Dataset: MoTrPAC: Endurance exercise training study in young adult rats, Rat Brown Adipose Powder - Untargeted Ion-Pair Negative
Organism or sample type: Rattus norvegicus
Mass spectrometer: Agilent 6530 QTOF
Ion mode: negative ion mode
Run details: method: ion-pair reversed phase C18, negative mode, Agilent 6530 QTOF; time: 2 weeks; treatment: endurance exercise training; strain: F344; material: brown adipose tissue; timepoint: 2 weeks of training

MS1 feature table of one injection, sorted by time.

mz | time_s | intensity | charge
301.967 | 421 | 4.5e3 | -
255.984 | 421 | 4.2e3 | -
390.932 | 421 | 3.2e3 | -
472.936 | 421 | 2.7e3 | -
308.930 | 421 | 2.7e3 | -
198.918 | 422 | 3.3e3 | -
368.153 | 422 | 3.3e3 | -
117.929 | 422 | 3.0e3 | -
378.977 | 422 | 2.9e3 | -
402.964 | 422 | 2.5e3 | -
388.937 | 422 | 2.5e3 | -
350.977 | 423 | 8.3e3 | -
274.991 | 423 | 6.1e3 | -
372.961 | 423 | 5.4e3 | -
350.109 | 423 | 4.1e3 | -
173.013 | 423 | 3.5e3 | -
454.964 | 423 | 3.2e3 | -
134.895 | 423 | 3.2e3 | -
236.948 | 423 | 2.7e3 | -
460.977 | 423 | 2.7e3 | -
362.990 | 423 | 2.5e3 | -
132.924 | 424 | 8.6e3 | 1
432.980 | 424 | 5.3e3 | -
356.994 | 424 | 5.2e3 | -
392.966 | 424 | 4.2e3 | -
99.926 | 424 | 3.9e3 | -
456.995 | 424 | 3.9e3 | -
335.012 | 424 | 3.5e3 | -
178.973 | 424 | 2.6e3 | -
242.965 | 424 | 2.5e3 | -
229.012 | 425 | 7.7e3 | -
387.025 | 425 | 6.8e3 | -
416.985 | 425 | 4.3e3 | -
434.949 | 425 | 4.0e3 | -
514.983 | 425 | 4.0e3 | 1
219.978 | 425 | 3.3e3 | -
382.014 | 425 | 2.9e3 | -
61.989 | 426 | 1.2e4 | -
96.970 | 426 | 1.0e4 | -
374.992 | 426 | 7.0e3 | -
